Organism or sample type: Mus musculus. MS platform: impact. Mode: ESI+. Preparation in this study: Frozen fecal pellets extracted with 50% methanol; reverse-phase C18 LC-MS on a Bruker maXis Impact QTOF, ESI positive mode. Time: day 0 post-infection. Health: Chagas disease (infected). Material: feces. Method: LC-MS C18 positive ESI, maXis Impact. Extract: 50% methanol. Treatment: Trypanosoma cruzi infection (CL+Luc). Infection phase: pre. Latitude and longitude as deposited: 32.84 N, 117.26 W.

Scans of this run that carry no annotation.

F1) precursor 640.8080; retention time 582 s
117.0945=0.382 175.1356=0.491 389.2537=0.467 447.2953=0.424 505.3375=0.432 563.3732=0.366 621.4225=0.355 637.4344=0.661
637.6823=0.974 637.9335=1.000 638.1845=0.729 638.4361=0.406 638.7543=0.557 639.0886=0.489

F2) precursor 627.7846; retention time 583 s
117.0949=1.000 133.0907=0.420 175.1370=0.651 177.1152=0.410 389.2537=0.648 391.2299=0.393 438.2912=0.430 439.2823=0.368
447.2964=0.912 449.2721=0.541 505.3360=0.541 507.3135=0.434 565.3512=0.411 621.4186=0.491

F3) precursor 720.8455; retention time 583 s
87.0495=0.434 115.0789=0.295 117.0953=1.000 133.0909=0.514 157.1268=0.342 175.1369=0.742 389.2544=0.264 433.2761=0.266
505.3383=0.336 717.1475=0.288 717.4736=0.717 717.8087=0.409 718.2372=0.473 718.4835=0.371

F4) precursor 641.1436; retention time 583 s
117.0944=0.327 175.1387=0.198 389.2519=0.325 447.2947=0.358 505.3338=0.345 563.3785=0.260 621.4167=0.245 637.6855=0.648
637.9355=0.577 638.1846=0.475 638.4321=0.203 638.7526=0.813 639.0878=1.000 639.4218=0.551

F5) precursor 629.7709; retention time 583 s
117.0945=0.453 157.1243=0.444 175.1377=0.848 389.2512=0.494 447.2933=0.877 449.2689=0.373 505.3389=0.625 563.3752=0.366
565.3573=0.389 621.4187=0.363 626.4210=0.582 626.6794=1.000 626.9329=0.473 627.1748=0.370

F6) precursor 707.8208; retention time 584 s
99.0858=0.687 115.0804=0.608 117.0960=0.911 133.0887=1.000 157.1262=0.707 175.1377=0.863 177.1167=0.741 186.1276=0.591
233.1751=0.572 389.2500=0.709 391.2336=0.483 438.2932=0.488 447.2915=0.560 467.8123=0.464

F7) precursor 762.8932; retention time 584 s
117.0957=1.000 157.1260=0.444 175.1372=0.709 389.2540=0.443 409.2713=0.580 438.2899=0.661 447.2955=0.658 467.3095=0.632
496.3311=0.614 505.3358=0.754 563.3790=0.563 621.4189=0.502 679.4595=0.582 737.5041=0.693

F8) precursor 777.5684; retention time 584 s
99.0861=0.462 115.0797=0.533 117.0954=1.000 157.1269=0.464 175.1365=0.940 233.1784=0.463 438.2932=0.367 447.2922=0.403
460.3050=0.441 467.3137=0.486 489.3216=0.526 491.3235=0.385 563.3732=0.375 679.4633=0.473

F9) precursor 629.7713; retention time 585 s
99.0858=0.348 117.0952=0.761 175.1365=0.356 331.2110=0.394 389.2533=0.745 410.2614=0.423 447.2958=0.707 505.3376=0.455
563.3768=0.462 621.4214=0.400 626.4247=0.400 626.6740=1.000 626.9254=0.735 627.1851=0.359

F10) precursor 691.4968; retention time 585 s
89.0651=0.270 99.0851=0.467 115.0799=0.294 117.0960=1.000 133.0901=0.367 157.1259=0.459 175.1369=0.716 233.1783=0.350
447.2918=0.253 505.3338=0.263 563.3758=0.251 688.1144=0.280 688.4620=0.410 689.4532=0.292

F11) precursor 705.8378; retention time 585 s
87.0498=0.412 117.0959=1.000 133.0902=0.472 157.1268=0.838 175.1365=0.636 177.1177=0.451 389.2508=0.483 393.2096=0.416
447.2934=0.535 621.4173=0.436 702.1301=0.529 702.4611=0.976 702.7941=0.687 703.1344=0.543

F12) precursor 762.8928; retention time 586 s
117.0956=1.000 175.1365=0.773 389.2537=0.524 409.2700=0.605 438.2888=0.517 447.2938=0.578 467.3104=0.605 496.3313=0.562
505.3346=0.488 525.3550=0.492 563.3789=0.617 621.4192=0.523 679.4583=0.579 737.5049=0.699

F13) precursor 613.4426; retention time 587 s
87.0502=0.436 117.0956=0.385 157.1263=0.376 175.1363=0.696 186.1271=0.284 389.2499=0.840 405.2468=0.416 447.2935=0.724
505.3435=0.750 521.3297=0.424 563.3813=0.811 579.3713=0.309 611.3926=1.000 611.8971=0.388

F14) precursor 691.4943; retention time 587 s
87.0498=0.341 99.0851=0.340 115.0807=0.487 117.0952=1.000 133.0906=0.418 157.1252=0.322 175.1364=0.778 233.1782=0.469
389.2519=0.387 447.2921=0.449 505.3303=0.769 563.3750=0.340 621.4190=0.444 679.4613=0.341

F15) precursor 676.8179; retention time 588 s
99.0850=0.195 117.0956=0.489 133.0887=0.172 157.1264=0.227 175.1375=0.375 389.2552=0.204 447.2935=0.230 505.3330=0.162
621.4209=0.168 673.4511=0.192 673.9559=0.684 674.2084=0.776 674.4597=1.000 674.7065=0.361

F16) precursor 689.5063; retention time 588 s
117.0956=0.551 133.0890=0.280 175.1360=0.442 233.1777=0.253 389.2526=0.371 447.2905=0.543 476.2965=0.236 505.3293=0.468
534.3372=0.242 563.3751=0.335 621.4159=0.311 679.4569=0.229 687.4501=0.627 687.7908=1.000

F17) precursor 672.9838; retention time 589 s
87.0490=0.265 99.0844=0.236 115.0796=0.248 117.0957=1.000 133.0908=0.236 157.1268=0.512 175.1367=0.561 233.1797=0.339
389.2551=0.343 447.2929=0.291 490.3174=0.273 505.3342=0.269 669.9333=0.313 670.4372=0.269

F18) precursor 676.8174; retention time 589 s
117.0950=0.452 133.0894=0.272 157.1272=0.267 175.1371=0.342 233.1771=0.210 389.2525=0.276 447.2971=0.252 673.4457=0.233
673.7175=0.220 673.9556=0.808 674.2095=1.000 674.4553=0.932 674.7083=0.579 674.9592=0.234

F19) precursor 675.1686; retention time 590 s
99.0853=0.400 117.0961=0.908 157.1072=0.309 157.1272=0.529 175.1369=0.792 233.1786=0.326 389.2526=0.363 447.2952=0.517
505.3350=0.520 563.3798=0.511 653.4127=0.355 672.7775=0.893 673.1078=0.859 673.4461=1.000

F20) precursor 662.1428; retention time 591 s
99.0849=0.287 117.0954=1.000 133.0915=0.362 157.1259=0.520 175.1373=0.532 233.1783=0.342 389.2518=0.681 432.2679=0.323
447.2944=0.530 493.3032=0.369 505.3359=0.518 563.3774=0.306 621.4198=0.315 659.1006=0.280

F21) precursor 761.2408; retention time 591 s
117.0950=1.000 175.1376=0.799 389.2523=0.624 409.2687=0.912 438.2885=0.775 447.2943=0.817 467.3106=0.938 496.3318=0.767
505.3358=0.646 525.3511=0.547 563.3751=0.671 621.4186=0.676 679.4603=0.768 737.5024=0.934

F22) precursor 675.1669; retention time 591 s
117.0958=0.791 157.1271=0.298 175.1361=0.343 233.1788=0.300 389.2531=0.470 447.2944=0.358 505.3350=0.361 512.3238=0.269
563.3771=0.288 621.4249=0.268 653.4066=0.294 672.7776=1.000 673.1110=0.915 673.4479=0.782

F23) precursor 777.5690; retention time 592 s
87.0487=0.602 117.0955=1.000 157.1270=0.523 175.1362=0.868 186.1274=0.480 233.1785=0.479 389.2510=0.567 402.2632=0.458
431.2808=0.522 438.2904=0.521 467.3091=0.535 489.3228=0.587 525.3505=0.482 665.4404=0.472

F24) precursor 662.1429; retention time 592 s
87.0495=0.417 99.0854=0.551 117.0948=1.000 133.0896=0.430 157.1261=0.483 175.1360=0.686 233.1767=0.498 389.2534=0.670
409.2675=0.421 447.2936=0.652 505.3363=0.593 563.3763=0.729 621.4198=0.510 658.7694=0.400

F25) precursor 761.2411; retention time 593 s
117.0955=1.000 175.1368=0.688 409.2695=0.888 438.2911=0.972 447.2941=0.843 467.3105=0.898 496.3317=0.785 505.3369=0.776
525.3526=0.730 554.3741=0.537 563.3762=0.639 621.4181=0.675 679.4612=0.750 737.5014=0.708

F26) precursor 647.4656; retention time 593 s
117.0952=1.000 157.1262=0.459 175.1373=0.510 233.1796=0.459 389.2542=0.666 391.2346=0.454 419.2625=0.327 447.2931=0.629
505.3369=0.642 563.3791=0.594 584.3831=0.331 621.4085=0.427 623.3973=0.500 637.4097=0.330

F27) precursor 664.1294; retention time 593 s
117.0955=0.578 133.0900=0.453 175.1373=0.668 374.2297=0.466 377.2179=0.413 380.2457=0.479 389.2526=0.581 409.2734=0.469
432.2728=0.443 447.2935=1.000 490.3116=0.696 505.3363=0.588 563.3798=0.557 621.4205=0.482

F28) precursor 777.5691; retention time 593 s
87.0494=0.918 99.0857=0.563 115.0804=0.692 117.0953=1.000 157.1260=0.649 175.1359=0.720 233.1774=0.628 438.2857=0.560
447.2973=0.533 467.3124=0.686 518.3435=0.485 679.4622=0.529 727.1484=0.501 737.4979=0.516

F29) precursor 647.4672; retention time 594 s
117.0946=0.886 157.1269=0.439 175.1359=0.863 186.1297=0.516 233.1784=0.427 389.2531=1.000 439.2800=0.452 447.2935=0.778
449.2732=0.503 468.3005=0.494 505.3370=0.883 563.3782=0.757 621.4229=0.717 623.3999=0.455

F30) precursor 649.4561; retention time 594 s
117.0952=0.932 175.1362=0.660 233.1789=0.602 313.2000=0.622 331.2101=0.702 389.2528=0.842 439.2787=0.854 447.2944=1.000
468.3035=0.827 505.3324=0.941 563.3770=0.800 621.4158=0.727 646.4327=0.672 647.4328=0.579

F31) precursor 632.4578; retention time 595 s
81.0365=0.412 117.0959=1.000 175.1362=0.657 233.1797=0.490 389.2532=0.941 405.2421=0.510 419.2668=0.389 447.2955=0.974
475.3048=0.377 505.3327=0.513 521.3295=0.370 563.3772=0.490 621.4222=0.596 630.0966=0.414

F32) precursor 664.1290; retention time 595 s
117.0966=0.936 175.1361=0.880 233.1774=0.593 377.2139=0.637 389.2560=0.862 403.2477=0.519 409.2705=0.764 432.2722=0.639
447.2962=0.718 448.2988=0.514 490.3078=0.604 505.3359=1.000 563.3751=0.714 621.4184=0.873

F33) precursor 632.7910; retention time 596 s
117.0951=0.820 157.1087=0.439 175.1362=0.694 389.2514=0.464 405.2458=0.546 433.2795=0.473 438.2911=0.431 447.2917=1.000
463.2906=0.542 467.3152=0.495 505.3341=0.770 521.3352=0.400 563.3789=0.725 621.4187=0.757

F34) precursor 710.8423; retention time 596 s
99.0850=0.512 115.0807=0.787 117.0956=0.958 133.0892=0.618 157.1253=0.571 175.1360=0.948 233.1748=0.621 419.2609=0.439
447.2892=0.460 505.3268=0.607 707.4733=1.000 707.7362=0.453 707.8058=0.690 708.1423=0.509

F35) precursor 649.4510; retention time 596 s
117.0960=0.489 175.1369=0.605 381.2410=0.382 389.2575=0.566 438.2896=0.380 439.2801=0.440 447.2939=1.000 468.3000=0.476
505.3372=0.483 563.3748=0.586 621.4184=0.475 623.3976=0.367 647.4342=0.461 647.9427=0.407

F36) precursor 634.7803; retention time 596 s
117.0953=0.561 175.1358=0.394 331.2113=0.418 380.2463=0.487 389.2527=0.528 405.2489=0.452 409.2686=0.440 417.2664=0.586
438.2923=0.382 447.2935=0.975 505.3380=1.000 563.3730=0.439 579.3728=0.386 621.4163=0.589

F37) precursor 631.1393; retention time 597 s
117.0954=0.714 133.0898=0.324 175.1362=0.511 186.1285=0.339 388.2462=0.367 389.2546=0.801 405.2460=0.521 417.2680=0.346
447.2915=1.000 448.2978=0.326 463.2860=0.365 505.3346=0.679 563.3790=0.788 621.4203=0.665

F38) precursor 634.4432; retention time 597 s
117.0956=1.000 175.1375=0.506 313.2013=0.425 347.2050=0.512 389.2538=0.594 409.2679=0.471 417.2655=0.450 438.2881=0.552
447.2929=0.992 475.3098=0.437 505.3344=0.906 563.3781=0.671 579.3740=0.455 621.4204=0.702

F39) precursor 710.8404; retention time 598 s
99.0852=0.616 117.0961=1.000 133.0900=0.396 157.1265=0.467 175.1366=0.724 233.1781=0.338 389.2456=0.378 447.2935=0.389
505.3334=0.398 563.3704=0.382 621.4167=0.350 707.2261=0.400 707.4694=0.731 707.8040=0.526

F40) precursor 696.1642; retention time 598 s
87.0494=0.564 99.0851=0.344 115.0802=0.368 117.0952=1.000 133.0923=0.310 175.1369=0.738 233.1779=0.390 389.2542=0.349
409.2715=0.411 447.2981=0.353 467.3068=0.368 679.4576=0.346 693.1304=0.377 693.4645=0.409

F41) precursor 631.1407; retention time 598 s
115.0791=0.426 117.0953=0.855 175.1392=0.451 380.2470=0.399 389.2533=0.734 405.2450=0.562 409.2701=0.491 417.2660=0.409
447.2952=0.752 475.3071=0.467 505.3380=0.913 563.3775=0.636 579.3764=0.404 621.4175=1.000

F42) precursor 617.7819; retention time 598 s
117.0960=0.912 361.2250=0.417 389.2525=1.000 419.2651=0.686 424.7729=0.432 438.2872=0.389 447.2926=0.912 453.2918=0.452
505.3340=0.693 563.3786=0.518 593.3876=0.422 615.4070=0.516 615.6682=0.479 615.9245=0.703

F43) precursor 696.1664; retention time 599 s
99.0855=0.569 115.0794=0.458 117.0953=1.000 157.1255=0.316 175.1358=0.828 389.2552=0.707 409.2714=0.313 447.2910=0.564
496.3289=0.311 505.3354=0.578 563.3785=0.340 621.4163=0.470 679.4587=0.413 693.4609=0.311

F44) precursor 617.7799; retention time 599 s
117.0958=0.761 175.1349=0.589 233.1792=0.534 371.2434=0.620 389.2525=0.837 419.2652=0.498 447.2925=1.000 477.3019=0.606
505.3367=0.854 535.3477=0.530 593.3903=0.446 615.4174=0.673 615.6678=0.640 615.9161=0.562

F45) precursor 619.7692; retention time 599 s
117.0955=0.692 175.1359=0.566 361.2198=0.395 366.2317=0.410 389.2558=0.664 395.2539=0.443 419.2637=0.475 424.2745=0.439
447.2957=1.000 467.3130=0.371 477.3075=0.385 505.3358=0.602 535.3461=0.380 563.3802=0.667

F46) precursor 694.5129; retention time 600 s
99.0858=0.409 115.0800=0.475 117.0948=1.000 157.1258=0.436 175.1368=0.616 389.2507=0.495 447.2945=0.643 505.3323=0.602
563.3806=0.561 621.4140=0.461 679.4600=0.482 692.1240=0.623 692.4586=0.967 692.7919=0.554

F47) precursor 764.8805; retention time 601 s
117.0956=0.679 175.1371=0.543 380.2491=0.658 409.2698=0.807 438.2900=1.000 447.2946=0.735 467.3108=0.951 496.3324=0.829
505.3364=0.565 525.3520=0.699 554.3728=0.654 679.4622=0.659 737.5046=0.657 761.5146=0.541

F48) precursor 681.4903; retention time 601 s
117.0952=1.000 157.1268=0.619 175.1368=0.937 389.2507=0.584 438.2933=0.391 447.2906=0.587 505.3361=0.562 525.3510=0.422
563.3747=0.629 607.4027=0.403 621.4182=0.537 678.1170=0.376 678.4600=0.460 679.4569=0.833

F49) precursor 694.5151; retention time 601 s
117.0947=0.696 133.0901=0.324 157.1268=0.343 175.1373=0.464 389.2531=0.345 438.2886=0.345 447.2928=0.564 505.3385=0.419
563.3787=0.382 621.4242=0.406 679.4590=0.329 692.1238=0.671 692.4608=1.000 692.7941=0.729

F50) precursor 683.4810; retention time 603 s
99.0861=0.448 117.0949=1.000 175.1366=0.598 389.2520=0.633 438.2896=0.391 447.2947=0.866 461.2910=0.406 467.3107=0.379
505.3340=0.608 549.3630=0.372 563.3731=0.525 621.4222=0.662 679.4566=0.631 680.4650=0.442

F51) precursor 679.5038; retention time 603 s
117.0958=0.596 133.0895=0.205 151.0886=0.204 157.1260=0.214 175.1363=0.550 389.2538=0.399 438.2884=0.214 447.2926=0.503
505.3345=0.369 563.3757=0.354 621.4181=0.340 667.4298=0.207 677.4468=1.000 677.7842=0.560

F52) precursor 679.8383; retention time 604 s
117.0959=0.583 157.1268=0.343 175.1374=0.391 233.1770=0.390 380.2475=0.341 389.2539=0.505 432.2709=0.259 447.2926=0.607
505.3355=0.583 563.3783=0.392 621.4153=0.415 677.4470=0.856 677.7836=1.000 678.1194=0.763

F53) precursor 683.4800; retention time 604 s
117.0954=0.794 175.1376=0.633 313.2021=0.694 380.2473=0.613 389.2524=1.000 409.2698=0.555 432.2723=0.671 438.2881=0.552
447.2937=0.896 505.3333=0.735 563.3755=0.724 621.4205=0.590 679.4598=0.820 680.4684=0.590

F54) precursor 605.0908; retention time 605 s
99.0838=0.200 115.0804=0.212 117.0953=0.288 233.1776=0.234 389.2535=0.523 402.2598=0.220 433.2801=0.319 447.2953=0.653
489.3254=0.378 491.3205=0.259 505.3393=0.348 549.3646=0.226 563.3729=0.241 603.4084=1.000

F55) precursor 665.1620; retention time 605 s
117.0961=0.251 175.1376=0.186 389.2542=0.222 447.2946=0.316 468.3033=0.156 505.3354=0.209 563.3766=0.201 621.4172=0.211
623.3951=0.158 662.7763=0.179 662.9509=0.731 663.1122=0.280 663.2015=0.745 663.4484=1.000

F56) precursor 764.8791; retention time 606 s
380.2497=0.536 409.2710=0.682 438.2919=0.955 447.2952=0.632 467.3113=1.000 467.8143=0.513 496.3314=0.912 505.3351=0.513
525.3545=0.715 563.3796=0.540 679.4606=0.655 737.5059=0.548 761.1756=0.717 761.5130=0.807

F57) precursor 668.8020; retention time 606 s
115.0797=0.414 117.0953=0.620 175.1363=0.542 389.2510=0.638 409.2689=0.472 410.2656=0.514 438.2894=0.513 439.2792=0.425
447.2940=1.000 468.3016=0.579 497.3260=0.414 505.3335=0.741 563.3788=0.650 621.4190=0.465

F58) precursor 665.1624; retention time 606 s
117.0955=0.281 175.1373=0.228 389.2531=0.293 438.2870=0.189 447.2943=0.322 505.3357=0.250 563.3784=0.226 621.4175=0.247
623.3964=0.214 662.7741=0.379 662.9495=0.875 663.1105=0.424 663.1987=0.922 663.4505=1.000

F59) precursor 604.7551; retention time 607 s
117.0938=0.418 371.2429=0.428 375.2346=0.497 380.2486=0.459 389.2530=0.644 431.2835=0.663 433.2805=0.815 447.2947=1.000
467.3146=0.376 489.3259=0.637 491.3200=0.523 505.3373=0.565 549.3643=0.500 563.3802=0.570

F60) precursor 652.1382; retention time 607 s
87.0484=0.446 99.0854=0.400 117.0948=1.000 175.1384=0.461 233.1789=0.345 389.2524=0.576 405.2466=0.355 446.2869=0.381
447.2916=0.710 505.3355=0.611 563.3790=0.660 579.3717=0.447 621.4237=0.489 637.4191=0.549

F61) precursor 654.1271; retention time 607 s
117.0940=0.564 175.1371=0.336 380.2473=0.362 389.2555=0.530 438.2880=0.342 447.2934=0.664 475.3064=0.448 505.3312=0.558
563.3775=0.430 621.4208=0.488 637.4131=0.416 651.9406=0.613 652.1947=1.000 652.4412=0.627

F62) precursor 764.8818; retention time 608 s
117.0962=0.538 389.2533=0.561 409.2700=0.781 438.2899=0.801 447.2940=0.759 467.3114=1.000 496.3331=0.837 525.3528=0.683
554.3752=0.493 621.4199=0.559 679.4634=0.587 737.5021=0.635 761.1799=0.660 761.5089=0.814

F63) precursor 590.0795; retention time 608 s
117.0957=0.184 175.1374=0.107 216.9298=0.091 331.2147=0.110 371.2416=0.133 389.2538=0.217 438.2927=0.133 447.2916=0.271
467.3145=0.189 505.3339=0.124 563.3763=0.156 587.5497=1.000 588.3879=0.197 588.5527=0.619

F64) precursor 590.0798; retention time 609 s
117.0958=0.171 157.1284=0.097 313.1990=0.127 331.2115=0.199 371.2435=0.119 389.2516=0.235 438.2869=0.133 447.2950=0.341
467.3067=0.132 505.3354=0.189 563.3738=0.223 587.5500=1.000 588.3827=0.098 588.5513=0.435

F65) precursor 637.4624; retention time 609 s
117.0960=0.604 175.1364=0.620 361.2212=0.410 389.2525=0.622 419.2635=0.533 424.2739=0.353 447.2955=1.000 453.2943=0.365
505.3380=0.817 535.3457=0.550 563.3791=0.467 621.4169=0.589 634.4296=0.368 635.1638=0.908

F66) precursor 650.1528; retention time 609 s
117.0945=0.868 175.1355=0.831 380.2476=0.569 389.2538=0.909 409.2701=0.461 438.2890=0.507 447.2936=1.000 467.3131=0.487
504.3298=0.459 505.3344=0.665 563.3772=0.703 621.4200=0.893 648.0925=0.564 648.4323=0.689

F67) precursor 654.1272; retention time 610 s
117.0955=0.584 175.1365=0.415 389.2527=0.525 409.2687=0.382 417.2672=0.368 446.2888=0.554 447.2921=0.673 475.3071=0.395
505.3375=0.520 563.3751=0.398 621.4219=0.388 651.9401=0.837 652.1897=1.000 652.4417=0.996

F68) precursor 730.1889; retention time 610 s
99.0846=0.681 117.0943=0.913 157.1254=0.691 175.1370=1.000 177.1189=0.451 447.2873=0.604 505.3294=0.544 563.3729=0.790
621.4151=0.456 679.4595=0.434 726.4783=0.447 726.8140=0.524 727.4706=0.587 727.9774=0.511

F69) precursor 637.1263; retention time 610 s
117.0949=0.822 157.1077=0.458 175.1364=0.563 389.2535=1.000 395.2550=0.475 409.2688=0.493 419.2616=0.644 447.2940=0.878
453.2957=0.596 477.3054=0.451 505.3348=0.646 563.3814=0.651 593.3890=0.529 621.4203=0.893

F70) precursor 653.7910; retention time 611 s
117.0951=0.471 175.1359=0.286 380.2488=0.277 389.2534=0.440 446.2863=0.344 447.2942=0.398 467.3148=0.289 475.3078=0.395
505.3372=0.523 563.3755=0.296 621.4205=0.328 637.4134=0.298 651.9430=0.756 652.1959=1.000

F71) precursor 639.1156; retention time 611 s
117.0962=0.770 175.1350=0.490 361.2213=0.450 389.2573=0.692 419.2664=0.563 447.2947=1.000 453.2967=0.546 477.3075=0.463
505.3390=0.581 563.3757=0.608 593.3854=0.415 621.4173=0.620 637.1834=0.424 637.4342=0.473

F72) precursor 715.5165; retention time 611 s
99.0850=0.372 115.0808=0.292 117.0953=1.000 157.1274=0.445 175.1372=0.768 233.1777=0.499 389.2539=0.383 447.2937=0.481
505.3376=0.411 563.3796=0.362 621.4186=0.331 679.4650=0.355 712.1408=0.463 712.4705=0.522

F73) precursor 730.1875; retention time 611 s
115.0804=0.351 117.0950=1.000 157.1267=0.555 175.1375=0.589 389.2475=0.523 447.2911=0.583 505.3341=0.579 563.3766=0.404
679.4625=0.414 726.4824=0.380 726.8117=0.407 727.1519=0.345 727.4759=0.490 727.9791=0.401

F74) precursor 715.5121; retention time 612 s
99.0858=0.556 117.0954=1.000 133.0910=0.603 157.1256=0.498 175.1371=0.840 233.1777=0.659 389.2536=0.530 447.2953=0.555
505.3353=0.462 621.4211=0.491 679.4645=0.426 711.8079=0.542 712.1401=0.437 712.4675=0.397

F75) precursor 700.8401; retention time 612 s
117.0954=1.000 133.0898=0.411 157.1251=0.773 175.1367=0.636 233.1792=0.453 389.2524=0.486 447.2964=0.515 475.3070=0.394
505.3327=0.541 679.4621=0.468 697.4657=0.529 697.8049=0.499 698.4587=0.774 698.9562=0.426

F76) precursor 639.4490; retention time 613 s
117.0960=0.738 389.2535=0.907 409.2722=0.498 419.2625=0.480 438.2917=0.458 447.2924=1.000 448.3023=0.480 482.3227=0.448
505.3346=0.647 511.3366=0.478 563.3806=0.674 621.4125=0.612 637.1927=0.678 637.4370=0.655

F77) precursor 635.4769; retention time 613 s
99.0853=0.485 117.0952=0.729 175.1378=0.780 233.1803=0.472 389.2528=0.571 409.2697=0.557 419.2615=0.554 438.2903=0.532
447.2928=1.000 505.3366=0.716 535.3508=0.450 563.3757=0.507 593.3886=0.532 621.4203=0.697

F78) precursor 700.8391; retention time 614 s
117.0947=1.000 133.0890=0.409 157.1267=0.516 175.1358=0.668 233.1783=0.412 389.2491=0.419 447.2947=0.546 505.3362=0.510
563.3780=0.528 621.4182=0.640 697.1339=0.415 697.4696=0.538 698.4563=0.457 698.9607=0.453

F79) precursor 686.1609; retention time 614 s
115.0797=0.436 117.0953=1.000 157.1272=0.482 175.1371=0.639 233.1783=0.381 419.2654=0.361 447.2931=0.560 505.3349=0.527
679.4622=0.546 682.7017=0.419 682.7866=0.388 683.1235=0.458 683.4573=0.605 684.4655=0.497

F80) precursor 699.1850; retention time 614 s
115.0799=0.411 117.0950=0.613 175.1364=0.813 233.1810=0.388 389.2521=0.464 447.2923=0.516 461.2958=0.438 563.3784=0.410
621.4243=0.465 679.4650=0.470 696.4683=0.362 696.7946=0.650 697.1312=1.000 697.4658=0.771

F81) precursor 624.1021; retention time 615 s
117.0962=0.747 175.1361=0.316 375.2393=0.335 380.2478=0.346 389.2551=0.607 433.2802=0.549 447.2932=0.673 491.3234=0.321
505.3343=0.473 549.3608=0.365 563.3832=0.502 607.4026=0.431 621.4188=0.631 622.0299=1.000

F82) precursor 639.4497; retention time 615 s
117.0964=0.782 175.1375=0.487 351.2241=0.431 409.2688=0.430 424.2744=0.460 424.7792=0.446 447.2951=0.906 482.3148=0.528
505.3352=0.485 563.3760=0.593 636.9404=0.553 637.1879=0.748 637.4385=1.000 637.6848=0.408

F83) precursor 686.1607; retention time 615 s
117.0952=1.000 157.1263=0.688 175.1365=0.888 233.1808=0.488 389.2541=0.591 438.2935=0.512 439.2843=0.424 447.2936=0.761
505.3352=0.483 563.3762=0.656 621.4136=0.445 682.7906=0.424 683.1266=0.448 683.4589=0.523

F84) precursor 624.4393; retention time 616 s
117.0962=0.414 313.2017=0.344 375.2381=0.355 389.2509=0.373 402.2572=0.434 433.2777=0.521 447.2938=0.763 460.3009=0.317
491.3185=0.393 505.3360=0.668 563.3790=0.445 607.4021=0.305 621.4188=0.797 622.0316=1.000

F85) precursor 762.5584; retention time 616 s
99.0856=0.470 117.0956=0.830 157.1264=0.615 175.1369=1.000 409.2682=0.505 438.2895=0.512 447.2954=0.719 467.3109=0.716
505.3348=0.611 525.3527=0.531 563.3751=0.526 621.4173=0.545 679.4623=0.489 737.5078=0.633

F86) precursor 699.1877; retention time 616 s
117.0954=0.524 175.1361=0.365 233.1786=0.260 389.2537=0.331 409.2690=0.307 447.2952=0.443 461.2934=0.257 505.3342=0.293
563.3754=0.287 621.4208=0.368 679.4587=0.370 696.7939=1.000 697.1303=0.812 697.4646=0.747

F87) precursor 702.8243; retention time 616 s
117.0952=0.713 151.0902=0.465 175.1369=0.586 389.2541=0.632 447.2951=0.688 461.2886=0.469 505.3358=0.562 563.3770=0.509
621.4200=0.392 679.4641=0.470 699.4726=0.587 699.7215=0.975 699.9759=1.000 700.2232=0.558

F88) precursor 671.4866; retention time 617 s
99.0852=0.408 117.0954=1.000 157.1258=0.509 175.1360=0.554 233.1745=0.408 389.2519=0.438 438.2930=0.433 447.2960=0.605
467.3073=0.388 505.3380=0.469 563.3772=0.384 621.4194=0.419 669.4345=0.620 669.9369=0.466

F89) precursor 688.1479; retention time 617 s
117.0949=0.885 175.1363=0.721 389.2521=0.793 409.2700=0.696 447.2955=1.000 467.3096=0.755 468.2978=0.617 497.3239=0.798
505.3357=0.938 563.3745=0.910 621.4156=0.689 679.4568=0.680 684.9662=0.785 685.2170=0.702

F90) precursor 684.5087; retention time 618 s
117.0956=0.647 175.1363=0.412 447.2939=0.439 468.3000=0.406 497.3237=0.408 505.3357=0.360 565.3566=0.331 621.4189=0.380
623.4022=0.332 679.4556=0.398 681.4380=0.322 682.1194=0.557 682.4536=1.000 682.7893=0.521

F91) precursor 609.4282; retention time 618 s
117.0944=0.563 175.1363=0.356 186.1273=0.353 331.2114=0.415 389.2544=0.560 409.2691=0.660 429.2850=0.339 438.2857=0.575
447.2899=1.000 467.3135=0.500 496.3337=0.433 505.3343=0.751 525.3481=0.328 563.3758=0.667
